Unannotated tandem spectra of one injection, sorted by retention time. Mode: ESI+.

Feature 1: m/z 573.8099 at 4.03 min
118.086:11
171.150:74
199.108:36
199.145:55
227.102:52
230.114:11
245.121:14
326.171:14
342.182:17
344.182:100
345.187:18
455.264:15
474.745:29
475.246:13

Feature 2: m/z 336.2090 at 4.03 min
98.061:17
120.081:100
126.054:23
151.121:11
167.113:13
169.132:13
171.150:25
195.110:29
199.139:24
217.132:46
263.135:10
294.181:16
295.196:11
296.192:12

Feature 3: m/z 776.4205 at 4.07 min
215.137:7
229.153:14
230.114:14
244.129:8
245.112:100
246.119:13
331.158:17
332.163:6
373.177:6
583.325:32
707.413:11
725.418:43
726.420:8
776.422:8

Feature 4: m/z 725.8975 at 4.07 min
215.138:9
230.111:9
244.129:14
245.113:100
246.120:10
247.120:9
355.178:6
455.272:6
456.261:6
583.331:8
584.332:8
606.364:6
607.359:5
624.374:14

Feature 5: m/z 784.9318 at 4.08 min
213.119:19
222.125:6
229.155:6
230.113:26
245.113:100
246.119:15
296.199:6
331.164:11
373.174:8
583.321:8
626.353:8
707.404:15
725.416:26
726.414:19

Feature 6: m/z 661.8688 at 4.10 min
101.071:3
230.112:3
242.149:2
245.113:100
246.116:10
298.173:3
342.182:3
355.158:3
397.245:7
455.264:3
496.313:13
497.317:4
583.324:14
584.322:3

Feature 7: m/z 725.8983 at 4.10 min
209.086:5
244.127:6
245.113:100
246.116:14
296.193:5
373.173:7
395.264:6
428.210:10
508.285:7
583.316:20
606.363:6
607.358:6
624.370:22
625.377:7

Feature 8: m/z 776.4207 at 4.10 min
116.070:6
203.098:6
213.130:10
230.112:14
245.113:100
246.118:10
331.156:8
395.267:7
473.269:7
583.323:9
626.355:12
707.396:6
725.421:40
726.412:23

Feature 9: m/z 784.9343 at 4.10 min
118.091:6
213.129:6
229.156:8
230.113:17
244.129:11
245.114:100
246.116:14
344.188:8
508.282:6
626.358:7
684.333:7
707.415:7
725.417:30
726.410:12

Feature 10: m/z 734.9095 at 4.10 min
212.106:7
213.120:10
229.158:14
230.112:20
245.112:100
246.130:7
296.197:8
327.206:6
360.186:6
383.224:6
508.273:9
583.316:10
624.373:16
676.753:6

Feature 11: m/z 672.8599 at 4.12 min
199.107:7
199.144:4
229.155:6
244.132:5
245.114:100
246.119:8
296.194:4
298.179:8
397.242:10
473.274:53
474.279:19
475.280:4
496.311:12
583.316:9

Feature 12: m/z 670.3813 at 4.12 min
148.057:5
199.107:6
230.114:5
245.113:100
246.117:10
296.197:6
298.171:5
342.191:3
355.164:4
397.242:4
473.274:67
474.285:22
496.316:15
583.323:8

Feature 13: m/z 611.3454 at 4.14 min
116.069:7
148.057:13
212.102:11
217.129:10
229.153:13
230.113:12
245.113:100
246.113:11
287.149:8
296.195:14
395.270:13
455.263:8
583.308:9
583.342:9

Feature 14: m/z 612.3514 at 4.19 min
171.150:38
199.106:14
199.144:86
200.148:13
227.106:26
230.114:18
245.118:46
259.155:17
287.150:19
298.212:28
344.181:100
345.186:20
583.325:35
584.329:17

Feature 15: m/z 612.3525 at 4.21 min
171.151:28
199.106:19
199.145:100
227.101:40
229.117:13
245.115:27
298.210:21
326.170:11
342.182:18
344.181:87
345.184:14
455.270:17
583.328:38
584.327:11

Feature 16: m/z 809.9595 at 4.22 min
155.070:5
230.121:6
244.121:10
245.117:9
342.138:6
344.186:7
360.192:100
361.193:21
459.271:8
496.190:5
510.324:5
583.336:7
584.312:8
806.849:7

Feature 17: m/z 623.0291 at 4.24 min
331.953:10
351.961:8
353.956:6
393.971:19
413.977:12
415.976:14
455.987:19
457.984:6
475.993:22
477.989:40
540.005:100
541.009:14
558.017:32
623.032:95

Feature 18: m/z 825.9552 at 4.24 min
227.110:8
245.115:7
331.166:7
344.180:100
345.180:12
472.244:11
472.283:5
626.348:12
707.401:13
708.388:8
709.414:6
725.422:52
726.421:27
727.434:5

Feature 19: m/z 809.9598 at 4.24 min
142.079:4
229.152:8
230.114:9
245.122:8
246.107:6
263.136:19
272.087:4
322.089:5
360.192:100
361.193:14
583.320:5
585.220:4
637.381:4
664.372:5

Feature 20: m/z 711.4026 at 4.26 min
199.110:5
227.103:21
229.119:5
247.130:3
298.176:3
326.172:4
344.182:100
345.183:16
397.245:11
472.241:4
496.314:19
497.316:5
583.321:16
584.324:4

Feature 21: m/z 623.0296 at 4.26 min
289.944:5
331.954:11
353.957:6
393.970:23
413.978:14
415.970:11
455.988:19
457.981:7
475.993:19
477.989:31
540.006:100
541.008:12
558.017:39
623.032:92

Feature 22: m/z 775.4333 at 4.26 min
186.131:8
227.101:8
230.112:21
244.130:10
245.120:19
246.113:6
297.221:6
344.182:100
472.258:6
508.289:9
583.314:9
606.367:8
624.368:42
625.373:29

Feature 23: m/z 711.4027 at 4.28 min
199.110:8
227.104:27
229.117:4
242.149:6
245.117:4
247.129:6
344.181:100
345.186:16
397.244:11
455.267:4
496.311:22
497.310:4
583.321:14
584.322:6

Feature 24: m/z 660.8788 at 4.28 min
197.130:13
199.106:19
227.103:28
228.103:11
229.114:10
229.150:14
230.113:15
242.150:10
244.125:16
245.114:33
296.193:12
344.181:100
345.182:31
396.273:12

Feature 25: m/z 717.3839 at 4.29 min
227.100:12
245.113:100
246.119:14
342.177:10
344.183:55
381.214:16
409.205:17
496.316:11
497.312:9
508.276:56
509.282:15
583.319:39
584.325:15
607.351:16

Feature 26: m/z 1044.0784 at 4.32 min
245.113:100
246.113:24
308.194:9
313.164:5
373.174:13
374.169:8
583.334:7
584.338:6
827.445:29
828.436:19
829.427:6
926.495:6
928.548:5
1044.088:11

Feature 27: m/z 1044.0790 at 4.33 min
213.122:2
245.113:100
246.117:10
355.173:2
373.170:9
486.259:3
583.325:14
584.326:5
636.389:3
827.434:35
828.437:13
829.435:5
865.474:2
926.478:3

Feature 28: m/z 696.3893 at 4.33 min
200.139:32
228.135:13
229.134:6
229.155:7
230.117:11
242.153:6
244.129:8
245.113:100
246.116:18
247.119:6
344.186:8
537.306:6
583.322:21
584.331:7

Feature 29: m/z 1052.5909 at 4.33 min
210.104:6
245.114:100
246.114:10
344.185:6
373.168:19
375.141:6
486.261:8
584.325:6
827.427:32
828.384:9
828.439:21
926.492:7
1044.065:7
1049.533:6

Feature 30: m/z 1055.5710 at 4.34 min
158.042:6
245.114:100
246.125:9
373.174:20
583.338:12
683.396:7
827.425:47
828.413:14
829.441:18
926.486:7
1044.053:10
1044.100:7
1044.568:9
1045.599:8

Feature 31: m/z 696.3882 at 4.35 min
200.140:25
213.125:5
228.132:12
229.152:6
245.113:100
246.116:16
247.121:5
342.181:8
455.264:15
472.294:5
486.278:6
583.321:28
584.331:8
622.026:5

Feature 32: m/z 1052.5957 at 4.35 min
230.120:6
244.126:6
245.113:100
246.118:8
341.192:5
373.170:8
374.174:5
583.315:9
627.346:5
827.432:28
828.424:34
829.437:10
1044.075:7
1044.561:5

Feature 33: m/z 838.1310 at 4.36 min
244.124:6
245.112:100
246.118:14
326.208:7
428.210:6
453.244:8
456.270:5
583.322:21
623.309:6
653.362:15
654.381:8
819.385:5
827.437:10
828.425:8

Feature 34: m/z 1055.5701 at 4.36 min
245.114:100
246.119:7
325.172:7
373.169:13
433.235:5
809.460:7
827.421:23
828.433:18
829.464:5
862.039:5
894.780:6
905.587:8
1024.728:5

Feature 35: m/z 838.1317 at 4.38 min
227.102:5
230.114:4
245.112:100
246.116:11
315.198:3
373.190:5
453.249:4
455.278:4
583.328:11
584.323:8
636.357:5
653.363:15
654.360:6
827.428:6

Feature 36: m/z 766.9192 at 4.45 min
169.132:11
211.144:12
227.102:18
344.182:100
345.178:13
381.211:10
409.213:30
455.271:9
480.287:13
508.274:77
509.274:23
583.325:48
607.351:53
608.343:21

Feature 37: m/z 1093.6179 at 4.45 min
155.072:6
331.129:5
344.105:5
344.182:100
345.186:19
472.232:10
926.499:37
927.508:11
928.496:7
989.651:5

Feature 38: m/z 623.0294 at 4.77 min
289.943:7
331.954:9
351.961:8
393.971:19
413.978:13
415.972:16
455.990:17
475.993:24
477.989:37
478.986:6
540.007:100
541.010:12
558.017:33
623.032:97

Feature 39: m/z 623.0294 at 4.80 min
331.953:11
351.958:10
393.971:22
413.975:13
415.972:15
455.988:23
457.981:7
475.994:20
477.990:37
540.006:100
541.009:9
558.016:30
559.018:5
623.033:100

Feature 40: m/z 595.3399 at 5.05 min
136.074:7
182.080:14
204.066:16
345.188:5
413.267:46
414.273:10
415.266:5
430.295:5
431.282:14
432.272:10
576.331:13
577.342:8
593.301:5
595.343:100

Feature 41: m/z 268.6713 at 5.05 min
91.052:21
107.050:7
119.050:21
131.084:12
136.076:100
137.080:21
145.101:12
171.119:7
182.083:9
185.134:15
199.148:12
211.148:11
239.181:9
253.194:7

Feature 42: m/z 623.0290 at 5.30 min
289.946:6
290.930:5
331.953:8
351.959:7
393.971:21
413.977:12
415.971:16
455.987:18
475.994:21
477.988:41
540.007:100
541.010:10
558.019:31
623.032:88

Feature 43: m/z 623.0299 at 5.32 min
287.948:6
331.956:10
351.962:6
393.971:17
413.976:13
415.974:11
455.987:16
457.984:6
475.994:20
477.989:38
540.007:100
541.011:11
558.018:35
623.031:92

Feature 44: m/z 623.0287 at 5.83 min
331.953:11
333.949:5
351.962:6
393.972:21
413.980:12
415.972:15
455.987:21
457.986:5
475.995:25
477.989:35
540.006:100
541.009:14
558.017:28
623.034:96

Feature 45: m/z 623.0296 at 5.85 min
289.942:7
331.956:11
351.960:8
393.970:16
395.964:7
413.976:17
415.972:16
455.989:19
475.996:19
477.990:38
540.006:98
541.013:10
558.017:37
623.031:100

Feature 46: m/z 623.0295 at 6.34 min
289.949:6
331.952:10
351.962:10
393.973:20
413.978:17
415.971:16
455.986:17
475.992:21
477.990:41
478.999:6
540.005:88
541.005:13
558.018:34
623.032:100

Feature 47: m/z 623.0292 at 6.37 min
289.943:7
331.954:11
351.960:10
393.971:21
413.979:11
415.975:11
455.989:20
475.994:18
477.990:36
478.987:8
540.007:100
541.008:11
558.018:34
623.034:95

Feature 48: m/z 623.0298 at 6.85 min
289.945:6
331.953:8
351.964:6
393.971:23
413.977:11
415.972:12
455.988:15
457.983:7
475.996:23
477.989:37
540.005:100
541.010:12
558.014:28
623.032:93

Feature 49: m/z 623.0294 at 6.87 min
331.952:10
351.958:8
393.968:19
413.978:11
415.975:15
455.988:15
457.980:7
475.994:19
477.991:36
478.989:8
540.005:96
541.007:14
558.014:31
623.032:100

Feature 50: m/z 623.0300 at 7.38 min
289.943:7
331.951:11
351.959:6
393.970:24
413.977:15
415.970:15
455.990:19
475.994:20
477.990:42
478.983:5
540.005:100
541.007:12
558.020:35
623.032:91

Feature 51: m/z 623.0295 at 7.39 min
287.947:5
331.955:8
353.955:9
393.971:19
413.975:15
415.971:17
455.989:23
457.984:7
475.994:20
477.990:39
540.007:100
541.010:11
558.018:35
623.032:94

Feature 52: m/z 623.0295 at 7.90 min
125.994:7
289.943:8
331.955:19
351.962:9
393.971:19
413.974:14
415.970:18
455.987:19
475.993:25
477.989:43
540.007:91
541.005:16
558.019:33
623.033:100

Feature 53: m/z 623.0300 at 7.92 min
331.956:20
351.963:9
353.957:8
393.970:27
413.979:11
415.974:11
455.987:13
457.986:9
475.992:19
477.989:46
540.006:100
541.005:12
558.019:31
623.032:87

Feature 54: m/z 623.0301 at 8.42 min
331.954:9
351.964:7
393.970:22
413.977:13
415.967:17
455.989:23
457.982:9
475.993:22
477.988:38
478.985:7
540.007:97
541.009:18
558.017:34
623.033:100

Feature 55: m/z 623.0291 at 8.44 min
289.944:10
331.953:13
351.961:11
353.958:11
393.969:18
413.976:16
415.972:15
455.992:16
475.994:22
477.990:42
540.006:97
541.013:11
558.014:35
623.032:100

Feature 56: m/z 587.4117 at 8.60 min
448.281:3
587.412:100

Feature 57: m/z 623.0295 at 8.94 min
291.936:6
331.957:7
351.962:8
393.972:16
413.978:9
415.971:16
455.986:18
457.983:6
475.991:22
477.988:38
540.005:100
541.009:8
558.018:23
623.031:100

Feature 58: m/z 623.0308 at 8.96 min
331.955:12
353.962:7
393.970:26
413.979:7
415.975:19
455.984:18
475.992:23
477.992:45
478.991:7
540.006:100
541.012:8
558.017:36
559.016:7
623.030:93

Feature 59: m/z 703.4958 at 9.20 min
164.005:8
195.002:6
226.942:5
297.934:5
313.279:6
346.766:5
563.497:15
703.497:100

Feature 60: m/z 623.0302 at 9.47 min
331.953:8
351.960:6
393.969:18
395.968:5
413.977:9
415.971:15
455.986:16
457.987:6
475.993:20
477.990:51
540.007:100
541.011:13
558.017:36
623.033:100

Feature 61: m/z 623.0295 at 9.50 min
289.944:6
331.953:14
351.964:6
353.953:7
393.970:24
413.977:13
415.972:11
455.990:18
475.993:31
477.991:46
540.006:94
541.011:12
558.018:36
623.032:100

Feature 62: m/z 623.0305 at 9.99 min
289.943:7
331.954:9
351.956:7
393.972:19
413.976:12
415.972:14
455.985:18
457.980:7
475.994:22
477.990:39
540.006:97
541.007:12
558.016:33
623.033:100

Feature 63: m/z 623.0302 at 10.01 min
289.942:7
331.957:7
351.960:7
393.969:18
413.979:16
415.975:11
455.987:21
457.979:7
475.994:20
477.991:40
540.005:93
541.011:10
558.016:30
623.033:100

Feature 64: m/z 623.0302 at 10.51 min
269.937:5
331.954:13
351.962:7
393.969:21
413.979:12
415.974:10
455.987:22
457.985:6
475.992:24
477.990:38
540.005:100
541.008:12
558.016:34
623.031:93

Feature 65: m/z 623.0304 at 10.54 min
289.945:6
331.954:10
351.960:7
393.971:17
413.978:12
415.972:12
455.987:21
457.983:6
475.994:18
477.989:40
540.006:100
541.008:10
558.017:30
623.032:89

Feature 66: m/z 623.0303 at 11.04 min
331.954:12
351.962:11
353.954:6
393.972:17
413.976:9
415.972:18
455.987:21
457.983:7
475.998:19
477.988:38
540.006:100
541.009:10
558.017:27
623.032:86

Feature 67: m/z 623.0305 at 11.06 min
125.991:6
331.957:10
351.960:10
393.967:14
413.974:10
415.974:11
455.985:18
457.988:6
475.990:19
477.991:36
540.007:82
541.011:12
558.018:25
623.034:100

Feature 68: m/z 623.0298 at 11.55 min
291.940:11
331.949:9
351.951:11
393.974:14
395.968:10
413.979:13
415.973:23
455.992:16
475.993:27
477.992:53
540.005:100
541.017:10
558.016:27
623.030:83

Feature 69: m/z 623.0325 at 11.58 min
269.935:10
331.960:8
351.967:16
393.968:20
413.980:17
415.976:17
455.994:29
475.994:15
477.984:27
478.979:8
540.008:100
541.016:8
558.022:23
623.031:77

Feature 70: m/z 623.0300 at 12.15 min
200.954:30
226.959:33
315.200:30
331.952:39
341.330:88
352.958:37
413.972:43
475.978:30
477.987:42
540.008:100
620.539:33
623.027:67

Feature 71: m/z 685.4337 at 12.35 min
176.064:5
243.940:2
262.881:2
318.956:2
683.520:3
685.431:100

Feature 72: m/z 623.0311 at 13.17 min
158.963:14
216.922:29
226.952:35
291.947:11
311.959:12
393.972:33
413.975:16
415.978:15
475.998:14
477.996:12
540.007:99
540.995:14
558.016:23
623.027:100

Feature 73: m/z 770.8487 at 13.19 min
96.088:3
158.966:11
195.004:25
226.952:100
227.962:5
291.993:3
294.888:3
294.938:4
362.930:13
363.937:7
430.919:8
498.899:9
577.520:3
703.782:3

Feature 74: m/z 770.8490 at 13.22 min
158.964:9
195.001:6
226.952:100
227.956:5
294.944:6
362.927:27
430.919:19
498.900:6
566.894:3
634.879:3

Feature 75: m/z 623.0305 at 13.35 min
331.953:13
351.959:11
353.957:7
393.969:22
413.977:13
415.976:10
455.992:13
457.988:12
475.995:17
477.991:41
540.007:100
541.008:13
558.018:27
623.031:78

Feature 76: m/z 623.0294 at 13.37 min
289.945:8
331.956:12
351.959:10
393.972:27
413.975:16
415.974:10
455.990:20
475.994:17
477.988:40
478.988:11
540.005:100
541.014:13
558.013:34
623.031:94

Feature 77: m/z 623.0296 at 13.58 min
331.955:8
351.962:8
393.970:18
413.978:11
415.973:15
455.988:19
457.981:5
475.995:18
477.990:38
540.006:99
541.009:15
558.018:28
559.020:5
623.033:100

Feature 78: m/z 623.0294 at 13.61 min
289.942:7
331.953:9
351.960:8
393.970:20
413.977:15
415.972:15
455.988:19
475.995:18
477.989:39
478.987:6
540.006:100
541.006:10
558.018:29
623.032:87

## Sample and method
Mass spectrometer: maXis
Treatment: Tyrosocholic acid
Time: 24 h
Setting: bioreactor
Study: Bile Acid Bioreactor Samples
Tags: Bile Acids
